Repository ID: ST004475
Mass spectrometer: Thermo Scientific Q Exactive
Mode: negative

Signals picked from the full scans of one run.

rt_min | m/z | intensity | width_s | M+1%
2.41 | 326.487 | 3.4e4 | 10 | -
2.42 | 330.481 | 2.4e5 | 11 | -
2.42 | 365.246 | 1.0e5 | 30 | -
2.42 | 169.007 | 5.4e4 | 16 | -
2.42 | 353.987 | 5.0e4 | 8 | -
2.42 | 241.965 | 4.7e4 | 36 | -
2.42 | 148.864 | 3.6e4 | 40 | -
2.42 | 490.489 | 3.5e4 | 11 | -
2.42 | 302.981 | 3.5e4 | 10 | -
2.43 | 328.484 | 2.4e5 | 11 | -
2.43 | 108.920 | 1.6e5 | 12 | -
2.43 | 331.480 | 1.4e5 | 10 | -
2.43 | 462.989 | 1.3e5 | 11 | 37
2.43 | 116.004 | 1.2e5 | 17 | -
2.43 | 127.944 | 1.0e5 | 12 | -
2.43 | 246.982 | 9.7e4 | 11 | -
2.43 | 357.981 | 9.5e4 | 8 | -
2.43 | 102.020 | 8.6e4 | 10 | -
2.43 | 332.478 | 8.5e4 | 8 | -
2.43 | 460.992 | 8.4e4 | 11 | -
2.43 | 118.001 | 7.4e4 | 17 | -
2.43 | 171.004 | 5.9e4 | 17 | -
2.43 | 498.325 | 5.8e4 | 10 | -
2.43 | 497.659 | 4.4e4 | 8 | -
2.43 | 695.998 | 3.6e4 | 9 | -
2.43 | 694.666 | 3.5e4 | 8 | -
2.43 | 695.333 | 3.4e4 | 7 | -
2.43 | 252.973 | 3.4e4 | 11 | -
2.43 | 349.996 | 3.3e4 | 15 | -
2.43 | 436.487 | 3.2e4 | 8 | -
2.43 | 348.997 | 3.1e4 | 13 | -
2.43 | 426.988 | 2.9e4 | 6 | -
2.43 | 496.993 | 2.9e4 | 11 | -
2.44 | 329.483 | 3.1e5 | 10 | -
2.44 | 144.030 | 2.2e5 | 23 | -
2.44 | 248.979 | 1.7e5 | 11 | -
2.44 | 106.923 | 1.5e5 | 11 | -
2.44 | 301.983 | 1.5e5 | 11 | -
2.44 | 356.983 | 1.4e5 | 10 | -
2.44 | 327.486 | 1.3e5 | 10 | -
2.44 | 250.976 | 1.2e5 | 11 | -
2.44 | 100.040 | 1.1e5 | 22 | -
2.44 | 91.967 | 1.0e5 | 12 | -
2.44 | 146.967 | 6.7e4 | 13 | -
2.44 | 409.986 | 6.5e4 | 10 | 35
2.44 | 299.985 | 6.4e4 | 11 | -
2.44 | 222.010 | 5.4e4 | 15 | -
2.44 | 305.977 | 4.9e4 | 10 | -
2.44 | 461.991 | 4.5e4 | 10 | -
2.44 | 500.321 | 3.9e4 | 7 | -
2.44 | 176.952 | 3.6e4 | 13 | -
2.44 | 489.490 | 3.5e4 | 10 | -
2.44 | 517.989 | 3.1e4 | 9 | -
2.44 | 488.492 | 3.0e4 | 8 | -
2.46 | 125.946 | 2.9e5 | 12 | -
2.46 | 74.940 | 2.6e5 | 13 | -
2.46 | 355.984 | 1.4e5 | 10 | -
2.46 | 224.007 | 7.5e4 | 13 | -
2.46 | 183.999 | 5.5e4 | 19 | -
2.46 | 302.928 | 5.1e4 | 25 | -
2.46 | 499.656 | 5.1e4 | 9 | -
2.46 | 237.003 | 4.9e4 | 17 | -
2.46 | 198.934 | 4.5e4 | 22 | -
2.46 | 466.983 | 3.2e4 | 12 | -
2.46 | 437.486 | 2.9e4 | 8 | -
2.47 | 123.949 | 3.1e5 | 12 | -
2.47 | 199.970 | 1.7e5 | 12 | -
2.47 | 182.002 | 6.1e4 | 19 | -
2.47 | 498.990 | 5.9e4 | 8 | -
2.47 | 178.949 | 5.3e4 | 11 | -
2.47 | 110.917 | 5.2e4 | 12 | -
2.47 | 286.968 | 4.4e4 | 36 | -
2.47 | 407.989 | 4.0e4 | 11 | -
2.47 | 382.486 | 3.5e4 | 10 | -
2.48 | 303.980 | 1.3e5 | 10 | -
2.48 | 354.986 | 1.2e5 | 10 | -
2.48 | 102.020 | 9.7e4 | 3 | -
2.48 | 383.485 | 3.4e4 | 10 | -
2.48 | 367.243 | 3.3e4 | 27 | -
2.48 | 202.928 | 3.1e4 | 18 | -
2.49 | 144.870 | 1.1e5 | 41 | -
2.49 | 200.931 | 6.3e4 | 20 | -
2.49 | 358.980 | 4.7e4 | 10 | -
2.49 | 226.004 | 4.2e4 | 15 | -
2.49 | 515.992 | 3.6e4 | 11 | 45
2.49 | 350.994 | 3.2e4 | 12 | -
2.50 | 146.867 | 1.0e5 | 41 | -
2.50 | 123.048 | 5.7e4 | 23 | -
2.52 | 108.029 | 1.4e5 | 19 | -
2.53 | 77.015 | 7.5e4 | 22 | -
2.53 | 139.985 | 6.0e4 | 9 | -
2.53 | 90.011 | 3.1e4 | 14 | -
2.54 | 110.899 | 5.3e4 | 37 | -
2.55 | 96.922 | 2.2e5 | 43 | -
2.55 | 152.002 | 1.1e5 | 7 | -
2.55 | 164.984 | 9.6e4 | 39 | -
2.55 | 162.023 | 4.4e4 | 6 | -
2.55 | 118.023 | 3.2e4 | 15 | -
2.56 | 192.958 | 1.6e5 | 12 | -
2.56 | 176.981 | 6.7e4 | 13 | -
